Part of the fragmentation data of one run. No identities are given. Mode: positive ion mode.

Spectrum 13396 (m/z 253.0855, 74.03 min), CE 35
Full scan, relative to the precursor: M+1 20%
# minor [below 15%]
235.1082; 197.2313; 129.0545; 225.2313; 152.0854; 185.1534; 239.1176; 171.2102; 103.0175; 179.1136; 167.1085; 217.0795; 176.9079; 117.9947; 120.9677
# major [above 15% of base peak]
150.9611; 238.1983

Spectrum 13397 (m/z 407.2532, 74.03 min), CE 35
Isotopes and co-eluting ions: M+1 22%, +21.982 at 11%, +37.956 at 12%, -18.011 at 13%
# minor [below 15%]
345.2885; 363.3604; 375.3069; 390.3647; 372.3936; 291.3216; 330.3193; 328.3506
# major [above 15% of base peak]
389.3300; 320.2850

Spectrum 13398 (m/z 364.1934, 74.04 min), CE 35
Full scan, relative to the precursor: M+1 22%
# minor [below 15%]
346.3115; 320.2777; 321.3255; 347.0011; 318.1953; 345.3855; 132.1057; 332.3986; 331.2685; 276.8889; 354.9757; 176.0763; 151.1170
# major [above 15% of base peak]
122.0093; 243.1040; 275.1674

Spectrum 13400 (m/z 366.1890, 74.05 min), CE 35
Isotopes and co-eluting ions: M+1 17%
# minor [below 15%]
348.2477; 279.3431; 107.0108
# major [above 15% of base peak]
123.9335; 243.2374; 277.1316

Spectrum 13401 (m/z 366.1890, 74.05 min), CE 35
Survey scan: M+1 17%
# minor [below 15%]
244.2459; 348.4014; 278.2067; 125.0002; 349.3146; 279.1991; 338.2421; 177.9684
# major [above 15% of base peak]
123.9545; 243.1464; 277.1624

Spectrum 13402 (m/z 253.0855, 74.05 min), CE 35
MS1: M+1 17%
# minor [below 15%]
238.1147; 225.2014; 235.1766; 197.1039; 128.8808; 102.9611; 152.0126; 179.1292; 210.9554; 183.1410; 168.9915; 185.0750; 226.1667; 234.0498; 239.1552; 207.0829; 195.1040; 235.9501; 122.8739; 116.9357; 193.0343; 181.0281; 130.1497; 147.0073
# major [above 15% of base peak]
150.9560

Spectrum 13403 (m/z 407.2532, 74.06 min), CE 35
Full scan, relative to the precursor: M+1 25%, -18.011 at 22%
# minor [below 15%]
345.3161; 363.2740; 390.2820; 375.4011; 372.3876; 288.2018; 347.3867; 357.3129; 330.3612; 346.3826; 358.3237; 371.4598
# major [above 15% of base peak]
389.2916; 320.2446; 331.3337

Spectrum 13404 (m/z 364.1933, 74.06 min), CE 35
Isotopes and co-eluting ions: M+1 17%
# minor [below 15%]
346.3659; 320.3143; 321.3643; 345.2632; 336.3664; 331.3359; 318.0390; 176.0647; 332.3435; 277.2797; 132.0202
# major [above 15% of base peak]
121.9543; 243.1371; 275.2428

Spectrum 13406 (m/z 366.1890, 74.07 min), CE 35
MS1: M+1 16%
# minor [below 15%]
348.2894; 320.2270; 338.3411; 279.2432; 121.9812
# major [above 15% of base peak]
123.9796; 243.2102; 277.0515

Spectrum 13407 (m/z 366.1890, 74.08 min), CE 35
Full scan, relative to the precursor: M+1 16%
# minor [below 15%]
348.2999; 244.1810; 278.1630; 349.1974; 124.9929; 279.1564; 320.2803; 338.3674; 106.9909
# major [above 15% of base peak]
123.9242; 243.1079; 277.1473

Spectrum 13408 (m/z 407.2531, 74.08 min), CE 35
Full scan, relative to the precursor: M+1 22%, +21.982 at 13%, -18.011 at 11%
# minor [below 15%]
375.3025; 390.2437; 330.8333; 372.3887; 347.3116; 288.3106; 291.2396
# major [above 15% of base peak]
389.2961; 320.2401; 363.2766; 345.3110

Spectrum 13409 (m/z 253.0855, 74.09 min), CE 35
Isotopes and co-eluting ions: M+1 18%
# minor [below 15%]
128.9809; 235.0255; 152.0943; 197.0133; 239.0739; 157.1875; 179.0706; 169.0999; 232.0916; 171.0790; 103.1339; 177.2249; 194.0165; 145.0183; 185.1020; 105.0540; 134.9487; 133.0380; 207.2032; 211.1021; 141.1735; 168.1613
# major [above 15% of base peak]
150.9285; 238.1841; 225.0702

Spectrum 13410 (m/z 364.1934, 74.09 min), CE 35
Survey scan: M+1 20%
# minor [below 15%]
346.3730; 320.2497; 321.3729; 331.3311; 345.3107; 332.2909; 263.1907; 176.0550; 277.3140; 328.3669; 264.2545; 317.7880
# major [above 15% of base peak]
121.9259; 243.1801; 275.2018

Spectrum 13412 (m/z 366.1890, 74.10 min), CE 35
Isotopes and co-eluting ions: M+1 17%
# minor [below 15%]
348.2757; 279.2316; 178.0289
# major [above 15% of base peak]
123.9163; 243.1979; 277.1964

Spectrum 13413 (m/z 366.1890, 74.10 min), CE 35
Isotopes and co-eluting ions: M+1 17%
# minor [below 15%]
348.2758; 244.1774; 278.1198; 349.2559; 279.2577; 125.0598; 320.1580
# major [above 15% of base peak]
123.9136; 243.1015; 277.1140

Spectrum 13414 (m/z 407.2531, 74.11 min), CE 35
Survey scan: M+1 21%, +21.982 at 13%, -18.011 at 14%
# minor [below 15%]
345.3280; 363.3029; 375.3469; 390.2890; 372.2868; 347.3132; 288.1635; 371.3287; 346.3354
# major [above 15% of base peak]
389.3075; 320.2589; 331.2855

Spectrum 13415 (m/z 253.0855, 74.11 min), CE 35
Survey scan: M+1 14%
# minor [below 15%]
225.1894; 129.0480; 152.1489; 235.1994; 171.0555; 239.0247; 185.1052; 122.8591; 223.2670; 165.1262; 210.8663; 193.2433; 216.9812; 195.0497; 109.0824; 169.1335; 191.1164
# major [above 15% of base peak]
151.0239; 238.0686

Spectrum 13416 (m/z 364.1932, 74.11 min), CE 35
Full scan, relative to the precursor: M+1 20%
# minor [below 15%]
346.3668; 320.2952; 321.3575; 331.2701; 277.2491; 336.2753; 328.2035; 132.0561; 176.1532; 317.7583; 347.3627
# major [above 15% of base peak]
122.0065; 243.1121; 275.1933

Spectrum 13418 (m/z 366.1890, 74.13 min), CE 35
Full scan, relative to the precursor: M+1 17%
# minor [below 15%]
348.2124; 279.2011; 106.9468; 320.2969; 121.9604; 349.0140; 178.0333
# major [above 15% of base peak]
123.9122; 243.2208; 277.2028

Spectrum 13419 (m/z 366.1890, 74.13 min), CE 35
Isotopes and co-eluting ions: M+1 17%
# minor [below 15%]
348.3199; 278.1244; 244.1633; 124.9531; 349.2679; 279.1257; 320.1738; 178.0163; 338.3808
# major [above 15% of base peak]
123.9307; 243.1502; 277.1116

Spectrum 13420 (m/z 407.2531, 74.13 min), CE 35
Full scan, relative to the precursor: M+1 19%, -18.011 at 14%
# minor [below 15%]
363.2845; 375.3148; 390.4361; 372.3922; 288.3442; 291.3005; 328.3969; 357.3834; 371.2250; 303.2707
# major [above 15% of base peak]
389.3423; 320.2437; 331.3071; 345.3686

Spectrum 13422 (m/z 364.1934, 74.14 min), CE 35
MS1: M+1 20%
# minor [below 15%]
346.3271; 320.2386; 321.3187; 345.4157; 331.2520; 318.1984; 347.0891; 336.3504; 328.2915; 263.2784; 176.0932; 315.3028
# major [above 15% of base peak]
122.0553; 243.1212; 275.1409

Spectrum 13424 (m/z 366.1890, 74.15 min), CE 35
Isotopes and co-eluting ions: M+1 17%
# minor [below 15%]
348.1540; 279.1721; 349.1450; 320.0401; 106.9342; 178.0148
# major [above 15% of base peak]
123.8946; 243.1034; 277.1129

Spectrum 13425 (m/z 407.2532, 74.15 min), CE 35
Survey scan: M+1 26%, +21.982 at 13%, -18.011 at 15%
# minor [below 15%]
363.2962; 345.3037; 375.3200; 390.3340; 372.3220; 347.3897; 288.1798; 357.3018
# major [above 15% of base peak]
389.3237; 320.2728; 331.3055

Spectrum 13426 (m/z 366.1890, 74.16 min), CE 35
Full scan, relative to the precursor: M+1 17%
# minor [below 15%]
348.2691; 244.1994; 278.1227; 124.9240; 349.2453; 279.1518; 178.0375; 338.3076
# major [above 15% of base peak]
123.9249; 243.1199; 277.1180

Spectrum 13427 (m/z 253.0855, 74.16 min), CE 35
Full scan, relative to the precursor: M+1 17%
# minor [below 15%]
225.1889; 238.1486; 166.9931; 197.1455; 179.0836; 185.0885; 108.8927; 152.0705; 165.0386; 102.9823; 169.0918; 182.0241; 209.9967; 209.1057; 130.1005; 155.0834; 224.2146; 211.0688; 199.9503; 239.2866; 141.0297; 233.9924
# major [above 15% of base peak]
151.0558; 128.9626; 235.2135

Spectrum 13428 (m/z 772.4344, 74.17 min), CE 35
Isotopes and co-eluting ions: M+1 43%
# major [above 15% of base peak]
625.3885; 754.6023; 622.4429; 753.9382; 755.4318; 728.8309; 737.8393; 747.0998; 748.9007; 727.7227; 573.2538; 529.6906; 389.3030; 731.6434; 690.1744; 658.3347; 681.6658; 608.6750; 504.8851; 643.4412; 739.7850; 267.2553; 713.0844; 420.1113; 581.4719; 730.5850; 363.3933; 334.1779; 540.1011; 601.3370; 674.5160; 742.8664; 671.9601; 366.2487; 563.8161; 656.9070

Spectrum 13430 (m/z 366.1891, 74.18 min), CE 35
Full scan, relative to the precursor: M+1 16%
# minor [below 15%]
348.2890; 279.1971; 338.3705; 178.0277; 320.2439; 122.0535
# major [above 15% of base peak]
123.8737; 243.0925; 277.1283

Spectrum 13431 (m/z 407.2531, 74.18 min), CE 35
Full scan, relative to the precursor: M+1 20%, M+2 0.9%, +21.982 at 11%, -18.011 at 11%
# minor [below 15%]
363.2083; 375.3725; 390.2696; 372.3307; 347.3088; 357.1932; 288.2926; 330.4020; 205.1750; 291.3413; 358.1745
# major [above 15% of base peak]
389.3134; 320.2567; 331.3345; 345.3230

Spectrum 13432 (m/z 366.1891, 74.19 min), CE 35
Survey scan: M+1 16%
# minor [below 15%]
244.1260; 348.3358; 278.2008; 124.9974; 349.1866; 279.2780; 177.9723; 338.3128
# major [above 15% of base peak]
123.9270; 243.1859; 277.1532

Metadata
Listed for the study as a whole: Petroselinum crispum, blank sample
Instrument: LTQ-FT (Thermo Fisher Scientific)
Run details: cultivar: Paramount; treatment: cultivation shelf grown, 34S labeled; tissue: root
Data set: LC-MS analysis of parsley
Accession: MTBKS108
